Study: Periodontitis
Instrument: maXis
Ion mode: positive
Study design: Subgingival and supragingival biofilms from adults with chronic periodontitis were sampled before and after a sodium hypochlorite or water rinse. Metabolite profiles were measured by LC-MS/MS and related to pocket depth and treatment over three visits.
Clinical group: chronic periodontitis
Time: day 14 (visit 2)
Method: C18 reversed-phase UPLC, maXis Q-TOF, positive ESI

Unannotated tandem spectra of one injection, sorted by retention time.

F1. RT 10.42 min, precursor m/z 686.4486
ProductMz,Rel. Int. %
184.082,5
546.472,3
644.462,4
646.158,5
683.433,3
684.494,3
686.453,100

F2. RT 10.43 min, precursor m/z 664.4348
ProductMz,Rel. Int. %
134.086,6
184.079,6
265.157,7
506.510,5
511.870,6
523.466,11
524.495,16
525.522,5
590.925,7
661.888,6
661.934,6
662.460,5
662.514,5
664.437,100

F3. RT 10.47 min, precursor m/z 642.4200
ProductMz,Rel. Int. %
121.066,4
358.194,4
488.804,4
639.377,4
640.385,6
640.441,6
642.423,100

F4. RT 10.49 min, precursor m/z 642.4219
ProductMz,Rel. Int. %
172.114,2
309.180,1
471.103,1
494.780,1
536.816,1
594.231,2
599.534,1
614.031,2
633.724,1
634.318,1
636.652,2
636.820,1
639.920,1
642.422,100

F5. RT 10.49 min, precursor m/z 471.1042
ProductMz,Rel. Int. %
116.053,11
117.088,7
128.140,7
172.055,6
172.116,43
252.078,6
270.025,5
277.158,7
286.039,6
339.127,6
385.754,7
434.131,7
468.368,14
471.105,100

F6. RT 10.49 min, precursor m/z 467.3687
ProductMz,Rel. Int. %
116.053,35
128.138,26
172.114,87
286.031,34
445.287,19
465.371,18
467.370,100

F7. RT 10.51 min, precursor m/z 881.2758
ProductMz,Rel. Int. %
172.116,4
471.104,100
472.107,26
473.103,73
474.105,17
475.097,15
476.101,3

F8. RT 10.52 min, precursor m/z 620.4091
ProductMz,Rel. Int. %
223.156,4
263.085,4
494.481,4
598.306,4
617.444,4
618.439,3
620.412,100

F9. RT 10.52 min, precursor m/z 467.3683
ProductMz,Rel. Int. %
116.052,20
172.116,46
268.024,9
282.003,12
467.369,100

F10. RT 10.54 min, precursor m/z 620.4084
ProductMz,Rel. Int. %
115.092,1
122.068,1
452.259,1
494.485,2
554.690,1
585.754,1
599.435,1
606.956,1
608.883,1
617.414,1
617.455,2
617.897,2
618.444,2
620.410,100

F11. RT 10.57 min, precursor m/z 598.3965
ProductMz,Rel. Int. %
188.117,2
403.344,1
494.772,1
534.777,1
595.380,3
595.888,1
595.925,3
595.998,1
596.310,2
596.394,2
598.398,100

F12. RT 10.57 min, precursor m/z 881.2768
ProductMz,Rel. Int. %
116.052,4
172.115,25
173.118,5
286.040,3
397.169,4
471.105,100
472.107,29
473.104,70
474.107,16
475.101,19

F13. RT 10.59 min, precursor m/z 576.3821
ProductMz,Rel. Int. %
155.101,6
396.266,6
558.857,6
574.441,7
576.385,100

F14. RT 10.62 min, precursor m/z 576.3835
ProductMz,Rel. Int. %
133.084,1
222.906,1
478.329,1
504.345,1
510.801,1
515.851,2
565.496,1
573.408,1
573.463,2
573.849,2
573.886,1
574.394,2
574.563,1
576.385,100

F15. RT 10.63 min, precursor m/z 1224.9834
ProductMz,Rel. Int. %
264.268,10
423.323,100
424.324,26
425.324,5
441.331,25
442.342,12
443.338,7
520.511,10
823.653,42
823.832,4
824.661,30
825.656,10

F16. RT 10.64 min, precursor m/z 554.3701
ProductMz,Rel. Int. %
424.814,4
551.630,5
552.366,5
552.445,4
552.571,6
554.370,100

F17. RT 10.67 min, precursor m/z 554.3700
ProductMz,Rel. Int. %
133.087,1
322.878,1
375.242,1
404.845,1
444.775,1
509.906,1
514.794,1
550.640,1
551.369,2
551.437,1
551.634,1
551.875,2
552.393,2
554.371,100

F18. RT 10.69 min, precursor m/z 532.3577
ProductMz,Rel. Int. %
131.090,3
155.101,4
221.147,5
329.243,2
441.489,4
529.419,4
529.835,3
529.886,3
530.366,3
532.362,100

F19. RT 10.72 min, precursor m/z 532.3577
ProductMz,Rel. Int. %
171.013,3
180.106,2
199.124,2
329.239,2
331.213,2
358.273,2
400.278,2
401.756,2
466.225,3
529.343,2
529.401,2
529.843,2
530.303,2
532.359,100

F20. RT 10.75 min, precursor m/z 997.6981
ProductMz,Rel. Int. %
993.722,5
997.701,100

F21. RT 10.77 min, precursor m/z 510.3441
ProductMz,Rel. Int. %
333.177,4
383.769,3
466.338,2
469.261,4
485.822,3
499.354,3
507.365,4
507.816,3
508.370,3
510.344,100

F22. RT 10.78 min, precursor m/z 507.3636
ProductMz,Rel. Int. %
416.818,42
505.233,43
505.410,29
507.358,100

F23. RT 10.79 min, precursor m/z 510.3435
ProductMz,Rel. Int. %
286.037,3
410.831,4
415.767,4
462.806,3
471.103,8
473.106,3
499.361,3
507.346,5
508.584,4
510.345,100

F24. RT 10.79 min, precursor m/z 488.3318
ProductMz,Rel. Int. %
109.029,5
308.903,4
466.662,6
484.306,5
488.333,100

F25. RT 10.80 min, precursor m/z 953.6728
ProductMz,Rel. Int. %
407.934,6
953.674,100

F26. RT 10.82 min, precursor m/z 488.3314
ProductMz,Rel. Int. %
184.083,3
240.914,3
241.918,3
308.908,4
465.782,4
485.373,2
485.441,2
486.325,4
486.364,4
486.480,5
488.334,100

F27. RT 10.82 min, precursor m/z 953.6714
ProductMz,Rel. Int. %
146.982,6
950.631,5
951.495,5
953.673,100

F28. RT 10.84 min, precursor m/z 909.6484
ProductMz,Rel. Int. %
146.988,4
184.076,3
201.954,3
204.092,3
268.223,3
283.025,2
476.283,3
478.330,4
596.245,4
653.472,2
721.471,3
838.562,2
852.496,3
909.647,100

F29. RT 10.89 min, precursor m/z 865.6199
ProductMz,Rel. Int. %
184.075,2
614.493,3
721.490,3
737.454,2
782.624,2
794.653,2
796.547,6
797.537,5
865.622,100

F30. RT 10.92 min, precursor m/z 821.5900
ProductMz,Rel. Int. %
146.979,4
184.075,21
194.129,5
359.180,5
639.493,15
640.499,7
641.563,3
695.455,4
731.802,5
754.563,5
804.545,4
818.579,5
819.584,5
821.593,100

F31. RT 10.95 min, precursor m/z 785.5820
ProductMz,Rel. Int. %
126.109,8
146.985,18
184.073,100
185.077,8
203.140,8
334.903,8
504.335,10
598.494,13
694.770,8
764.508,8
781.555,24
782.558,25
783.551,10
785.593,28

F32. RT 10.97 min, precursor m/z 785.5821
ProductMz,Rel. Int. %
146.983,16
184.074,100
185.074,7
311.265,6
351.227,6
502.327,6
576.473,7
599.485,6
725.551,7
737.472,7
781.556,18
782.562,24
783.574,10
785.573,26

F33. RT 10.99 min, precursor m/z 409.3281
ProductMz,Rel. Int. %
131.015,5
241.213,5
259.174,8
319.187,4
321.214,4
339.149,6
357.150,4
359.650,5
368.661,5
369.258,3
406.325,11
407.326,3
409.327,100

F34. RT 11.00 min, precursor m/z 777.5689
ProductMz,Rel. Int. %
146.983,22
184.074,39
465.238,4
575.503,7
576.463,3
576.525,3
584.929,4
597.491,12
643.289,8
721.464,5
756.564,5
757.554,5
775.554,5
777.568,100

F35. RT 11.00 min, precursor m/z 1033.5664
ProductMz,Rel. Int. %
301.142,6
409.324,5
413.267,100
414.269,35
415.272,6
643.290,98
644.293,39
645.299,16
646.295,3
661.299,5
1033.570,16

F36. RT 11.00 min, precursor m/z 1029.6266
ProductMz,Rel. Int. %
301.143,8
409.324,7
413.267,67
414.269,19
415.264,4
643.291,100
644.298,37
645.290,5
661.302,3

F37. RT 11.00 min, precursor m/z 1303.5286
ProductMz,Rel. Int. %
643.288,35
644.290,25
679.454,11
679.555,9
683.234,100
684.236,39
685.236,38
686.234,22
687.246,7
717.250,9
1263.604,8
1264.634,7
1265.608,8
1303.532,79

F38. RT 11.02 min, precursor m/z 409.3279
ProductMz,Rel. Int. %
109.099,7
124.025,5
149.007,5
179.975,5
184.070,8
301.139,5
322.229,5
339.127,5
368.661,10
371.158,7
371.407,5
406.326,5
407.329,7
409.330,100

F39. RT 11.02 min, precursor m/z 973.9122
ProductMz,Rel. Int. %
320.861,3
355.287,4
643.289,100
644.294,35
646.284,4
661.301,5
683.231,14
684.226,6
685.223,6
686.230,6
973.915,8

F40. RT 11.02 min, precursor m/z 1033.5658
ProductMz,Rel. Int. %
301.142,6
413.266,86
414.269,21
415.271,6
643.291,100
644.293,34
645.297,8
646.300,4
661.291,5
1033.575,19

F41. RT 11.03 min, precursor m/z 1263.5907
ProductMz,Rel. Int. %
643.288,100
644.294,43
645.297,22
646.307,5
661.332,5
780.522,3
1263.601,26

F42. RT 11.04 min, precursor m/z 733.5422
ProductMz,Rel. Int. %
95.082,3
121.103,2
171.180,2
178.208,2
184.074,11
185.074,3
363.236,2
413.208,2
589.528,2
619.881,2
645.770,2
729.608,2
730.514,2
733.543,100

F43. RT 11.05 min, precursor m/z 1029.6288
ProductMz,Rel. Int. %
105.109,5
264.272,4
301.140,6
413.268,42
413.332,6
414.269,5
415.266,4
643.289,100
644.294,36
645.292,10
646.305,3
661.293,6
683.275,4

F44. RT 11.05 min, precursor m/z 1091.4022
ProductMz,Rel. Int. %
172.117,8
270.016,4
286.038,8
288.026,4
466.532,7
467.537,6
468.528,4
471.105,100
472.108,21
473.103,69
474.103,16
475.094,17
476.117,4
955.590,4

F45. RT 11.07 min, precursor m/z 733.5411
ProductMz,Rel. Int. %
119.079,3
167.976,5
184.072,39
185.072,5
398.847,3
413.275,2
575.500,2
717.540,3
729.490,3
730.495,2
731.518,2
733.543,100

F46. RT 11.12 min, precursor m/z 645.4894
ProductMz,Rel. Int. %
198.995,6
240.929,5
299.263,9
507.469,6
600.366,5
643.297,11
645.491,100

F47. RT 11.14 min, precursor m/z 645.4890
ProductMz,Rel. Int. %
172.113,2
297.234,1
299.259,6
350.247,4
362.266,1
422.270,2
498.811,2
507.472,2
509.506,2
552.252,2
560.320,1
598.763,2
643.619,2
645.491,100

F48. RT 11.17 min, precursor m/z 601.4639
ProductMz,Rel. Int. %
309.134,2
536.787,2
598.483,2
598.899,3
599.477,3
601.463,100

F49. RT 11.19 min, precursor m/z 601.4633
ProductMz,Rel. Int. %
450.799,2
501.792,2
543.534,2
599.429,2
601.466,100

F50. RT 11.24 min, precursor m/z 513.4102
ProductMz,Rel. Int. %
172.116,7
472.112,5
474.112,6
513.411,100

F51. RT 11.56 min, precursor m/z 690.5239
ProductMz,Rel. Int. %
233.143,9
266.284,10
284.291,13
301.153,8
308.298,9
326.310,13
534.519,9
550.516,8
551.512,14
552.534,100
553.540,20
686.453,9
687.471,12
690.516,18

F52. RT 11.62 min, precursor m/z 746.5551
ProductMz,Rel. Int. %
164.015,5
184.072,25
397.239,6
559.468,6
602.527,5
603.540,8
604.530,7
680.392,6
693.335,6
709.381,100
710.381,38
711.381,12
744.568,12
746.545,11

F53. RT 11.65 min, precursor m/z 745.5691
ProductMz,Rel. Int. %
137.130,8
184.073,37
310.319,7
602.537,13
603.528,16
605.539,11
680.442,12
693.346,11
709.376,100
710.380,23
710.461,8
741.513,8
742.520,10
743.544,9

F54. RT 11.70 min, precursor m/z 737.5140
ProductMz,Rel. Int. %
347.027,4
415.109,4
431.085,14
449.093,14
450.093,4
451.092,4
469.280,3
643.141,5
683.181,4
699.209,100
700.216,28
701.209,27
702.215,4
737.517,5

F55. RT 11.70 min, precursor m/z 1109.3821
ProductMz,Rel. Int. %
172.115,19
173.114,5
288.020,4
471.039,4
471.104,100
472.110,37
473.104,58
474.110,23
475.102,8
476.093,4
593.844,5
806.567,3
1107.325,3

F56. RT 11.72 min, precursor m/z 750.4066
ProductMz,Rel. Int. %
184.074,6
338.263,5
614.503,4
683.471,5
693.338,8
709.377,100
710.378,50
710.467,5
711.376,47
712.386,29
713.390,7
746.562,4
747.528,3
748.511,3

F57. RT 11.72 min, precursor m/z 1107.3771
ProductMz,Rel. Int. %
172.122,6
174.116,9
286.049,6
287.044,8
425.978,7
471.104,100
472.105,33
473.102,68
473.180,5
474.108,14
475.104,10
476.115,5
597.493,7
807.557,4

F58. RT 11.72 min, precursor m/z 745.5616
ProductMz,Rel. Int. %
184.073,41
433.081,21
434.093,18
435.111,9
451.102,21
603.532,23
606.542,9
684.187,9
701.208,96
702.214,60
703.207,20
709.382,100
741.496,11
745.572,14

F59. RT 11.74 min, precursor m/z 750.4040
ProductMz,Rel. Int. %
184.073,8
198.972,4
364.262,4
389.304,4
523.323,3
655.302,3
693.345,7
693.434,4
695.344,4
709.379,100
710.382,53
711.379,55
712.381,25
713.394,6

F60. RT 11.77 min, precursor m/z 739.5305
ProductMz,Rel. Int. %
120.964,21
135.126,21
138.131,36
164.013,31
167.983,19
222.203,19
512.309,17
577.530,28
599.495,19
603.516,18
699.204,25
700.227,19
701.209,19
737.514,100

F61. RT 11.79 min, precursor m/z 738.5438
ProductMz,Rel. Int. %
120.968,9
164.009,7
167.976,6
185.990,5
469.272,8
470.290,5
483.286,9
484.333,6
577.519,12
578.516,5
599.504,8
600.518,5
699.206,9
738.546,100

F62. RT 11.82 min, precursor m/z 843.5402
ProductMz,Rel. Int. %
184.075,10
185.072,11
413.230,7
452.534,8
539.698,9
706.443,6
709.515,5
737.614,7
738.531,8
754.766,5
777.695,8
841.699,6
843.544,100

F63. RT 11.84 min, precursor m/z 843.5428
ProductMz,Rel. Int. %
184.076,13
226.963,8
405.129,4
546.846,4
657.496,5
707.468,5
709.524,5
710.547,4
738.550,7
778.535,5
822.845,5
840.653,6
841.059,6
843.545,100

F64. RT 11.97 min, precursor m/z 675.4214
ProductMz,Rel. Int. %
135.114,2
184.073,4
335.220,3
339.296,2
391.260,2
419.198,2
523.849,2
537.488,3
538.489,2
541.342,2
671.480,2
673.500,13
673.582,3
675.423,100

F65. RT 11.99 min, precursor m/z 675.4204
ProductMz,Rel. Int. %
184.071,3
263.126,3
335.219,3
336.227,3
391.250,3
409.268,2
532.451,3
537.485,3
541.359,2
542.343,2
672.504,2
673.500,13
673.591,2
675.421,100

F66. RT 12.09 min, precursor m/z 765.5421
ProductMz,Rel. Int. %
95.083,12
120.968,12
164.012,10
184.070,18
339.284,12
483.291,33
523.327,34
603.531,13
604.537,13
626.516,9
697.480,15
762.499,9
763.490,9
765.550,100

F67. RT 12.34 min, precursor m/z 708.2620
ProductMz,Rel. Int. %
184.072,7
185.992,7
262.918,6
336.981,7
547.473,11
578.136,7
651.221,10
653.200,7
667.235,100
668.237,36
669.234,46
670.236,14
705.192,16
706.185,13

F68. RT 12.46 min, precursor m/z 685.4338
ProductMz,Rel. Int. %
263.925,2
280.273,3
287.197,3
317.207,4
521.447,5
547.467,6
548.472,4
617.520,5
648.830,3
655.455,3
656.470,3
682.492,5
683.537,4
685.434,100

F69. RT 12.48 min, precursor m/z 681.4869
ProductMz,Rel. Int. %
444.764,50
495.262,61
497.858,56
520.468,52
537.484,76
538.508,41
678.500,80
679.538,35
681.480,100

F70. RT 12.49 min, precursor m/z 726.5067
ProductMz,Rel. Int. %
184.072,6
198.979,5
657.424,6
658.493,4
666.508,5
685.435,100
686.440,51
687.451,12
703.441,10
723.508,8
723.551,8
724.517,5
724.569,10
726.512,9

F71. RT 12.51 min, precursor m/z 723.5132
ProductMz,Rel. Int. %
111.145,6
164.004,5
364.262,5
443.257,5
522.780,7
523.332,9
549.503,10
670.445,6
685.436,100
685.546,6
686.430,39
687.438,9
695.683,7
723.521,13

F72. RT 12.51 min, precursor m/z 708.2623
ProductMz,Rel. Int. %
164.010,12
184.071,9
469.279,11
483.289,11
547.476,7
549.505,10
651.206,15
667.237,100
668.243,52
669.235,49
670.240,13
686.277,8
706.523,13
708.261,34

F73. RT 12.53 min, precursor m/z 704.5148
ProductMz,Rel. Int. %
184.074,17
226.949,10
433.119,9
495.278,11
549.485,12
611.187,9
651.204,23
653.214,9
667.236,100
667.335,10
667.731,10
668.231,29
669.222,40
704.509,14

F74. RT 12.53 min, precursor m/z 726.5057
ProductMz,Rel. Int. %
196.010,7
279.270,6
540.482,6
544.510,6
571.466,7
652.295,7
657.528,5
664.786,5
685.437,100
686.441,45
687.448,11
723.516,10
724.524,7
726.505,19

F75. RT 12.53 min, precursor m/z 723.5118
ProductMz,Rel. Int. %
107.966,4
322.856,4
441.258,3
541.472,4
664.467,3
665.470,7
669.441,5
685.437,100
686.437,34
686.552,4
687.381,4
687.436,12
703.442,6
720.559,3

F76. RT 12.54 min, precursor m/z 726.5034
ProductMz,Rel. Int. %
166.018,8
335.249,8
364.263,9
617.799,8
657.501,9
667.272,7
669.433,11
685.435,100
686.437,66
687.435,13
688.424,8
722.611,9
724.543,12
726.499,24

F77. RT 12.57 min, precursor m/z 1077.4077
ProductMz,Rel. Int. %
172.118,12
286.031,12
288.035,9
471.103,100
472.108,27
473.105,55
474.106,22
475.099,16
476.107,8
871.564,8
893.626,8
942.648,11
1006.740,10
1029.480,8

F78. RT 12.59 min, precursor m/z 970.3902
ProductMz,Rel. Int. %
304.307,3
667.238,97
667.738,61
668.237,100
668.738,85
669.238,34
669.741,15
670.237,13
670.735,4
677.254,3
677.747,3
970.388,7

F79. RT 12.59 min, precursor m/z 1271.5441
ProductMz,Rel. Int. %
667.236,16
668.229,8
668.271,11
669.222,9
669.734,5
1137.386,5
1271.543,100

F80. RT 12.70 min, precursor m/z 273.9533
ProductMz,Rel. Int. %
140.916,32
158.927,56
170.927,12
176.937,18
186.924,14
190.915,9
204.931,9
212.917,10
214.918,100
226.935,10
232.861,8
232.929,69
242.921,10
250.939,49

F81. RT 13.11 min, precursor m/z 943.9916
ProductMz,Rel. Int. %
145.986,6
657.398,6
753.135,5
809.660,4
845.704,5
866.582,6
943.984,100

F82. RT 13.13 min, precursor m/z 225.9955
ProductMz,Rel. Int. %
104.959,13
120.954,10
138.963,9
148.948,9
156.979,28
164.925,12
166.961,35
174.988,17
184.969,100
185.967,9
191.939,12
200.950,15
202.960,10
207.983,21

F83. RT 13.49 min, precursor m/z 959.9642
ProductMz,Rel. Int. %
467.883,5
539.208,5
959.964,100
